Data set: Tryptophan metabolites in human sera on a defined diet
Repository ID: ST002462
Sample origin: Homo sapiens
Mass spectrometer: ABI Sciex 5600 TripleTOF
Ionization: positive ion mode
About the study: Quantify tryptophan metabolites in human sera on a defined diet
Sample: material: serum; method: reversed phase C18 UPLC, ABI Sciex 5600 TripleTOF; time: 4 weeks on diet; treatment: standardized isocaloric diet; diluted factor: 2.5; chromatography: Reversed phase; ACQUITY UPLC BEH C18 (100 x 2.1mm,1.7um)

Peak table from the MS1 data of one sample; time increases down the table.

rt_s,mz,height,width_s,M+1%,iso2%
347,154.100,7.2e1,21,-,-
347,151.935,6.7e1,14,-,-
347,188.073,6.5e1,18,-,-
347,159.128,6.0e1,16,-,-
347,143.947,5.7e1,18,-,-
347,202.127,4.4e1,16,-,-
350,61.011,1.1e2,37,-,-
350,225.982,9.8e1,18,-,-
350,171.014,8.4e1,23,-,-
350,118.950,6.8e1,14,-,-
350,158.169,6.0e1,28,-,-
350,75.951,5.0e1,18,-,-
352,151.090,5.8e2,14,-,-
352,333.226,5.8e2,11,-,-
352,183.120,5.4e2,14,-,-
352,181.103,4.3e2,9,-,-
352,166.103,2.6e2,23,-,-
352,279.125,2.0e2,62,-,-
352,353.356,1.9e2,23,-,-
352,234.116,1.8e2,14,-,-
352,237.195,1.2e2,16,-,-
352,261.158,1.2e2,18,-,-
352,182.980,1.1e2,14,-,-
352,177.109,1.1e2,18,-,-
352,133.941,1.1e2,18,-,-
352,143.096,1.0e2,14,-,-
352,184.905,9.3e1,12,-,-
352,135.129,8.7e1,21,-,-
352,181.068,7.6e1,23,-,-
352,150.087,4.6e1,21,-,-
354,270.308,6.0e1,23,-,-
357,130.098,8.4e1,78,-,-
357,108.970,6.5e1,25,-,-
359,197.098,8.1e2,18,-,-
359,83.092,3.7e2,11,-,-
359,139.088,2.3e2,16,-,-
359,120.093,2.0e2,18,-,-
359,179.088,1.3e2,30,-,-
359,113.116,9.1e1,32,-,-
359,55.057,6.7e1,18,-,-
359,188.077,6.2e1,14,-,-
359,100.941,5.8e1,28,-,-
359,323.185,4.5e1,18,-,-
359,101.067,3.8e1,21,-,-
361,111.089,5.2e2,14,-,-
361,128.082,2.3e2,16,-,-
361,154.980,2.3e2,9,-,-
361,369.394,1.6e2,14,-,-
361,155.018,1.6e2,23,-,-
361,161.028,1.6e2,23,-,-
361,69.998,1.5e2,34,-,-
361,158.131,1.4e2,30,-,-
361,171.166,1.4e2,25,-,-
361,171.095,1.2e2,30,-,-
361,85.071,1.1e2,14,-,-
361,101.948,1.0e2,37,-,-
361,271.291,1.0e2,25,-,-
361,201.977,8.8e1,9,-,-
361,139.999,7.3e1,32,-,-
361,185.111,7.0e1,14,-,-
361,215.996,6.1e1,21,-,-
364,137.108,8.3e2,9,-,-
364,271.080,8.0e2,9,-,-
364,119.096,6.7e2,9,-,-
364,127.123,4.0e2,14,-,-
364,95.092,3.8e2,14,-,-
364,91.061,3.5e2,14,-,-
364,256.114,3.1e2,9,-,-
364,81.076,2.9e2,14,-,-
364,225.068,2.6e2,14,-,-
364,191.127,2.4e2,9,-,-
364,217.213,2.4e2,9,-,-
364,105.552,2.0e2,9,-,-
364,243.082,1.9e2,9,-,-
364,93.077,1.9e2,14,-,-
364,305.190,8.0e1,21,-,-
364,129.066,4.7e1,14,-,-
366,197.138,6.0e2,14,-,-
366,151.125,2.4e2,14,-,-
366,154.136,1.8e2,7,-,-
366,185.136,1.5e2,21,-,-
366,136.125,1.2e2,12,-,-
366,91.512,9.2e1,30,-,-
366,234.005,8.3e1,16,-,-
366,237.193,8.2e1,21,-,-
366,85.034,4.5e1,28,-,-
368,186.240,7.4e2,11,-,-
368,191.088,8.7e1,14,-,-
368,207.159,8.1e1,25,-,-
368,133.041,5.5e1,60,-,-
368,229.169,5.3e1,18,-,-
370,205.110,2.2e2,32,-,-
370,129.063,1.5e2,37,-,-
370,150.141,6.3e1,34,-,-
370,123.107,5.7e1,25,-,-
373,125.107,3.1e2,11,-,-
373,97.109,1.2e2,16,-,-
373,112.086,8.8e1,32,-,-
373,131.961,6.1e1,21,-,-
373,184.979,4.2e1,21,-,-
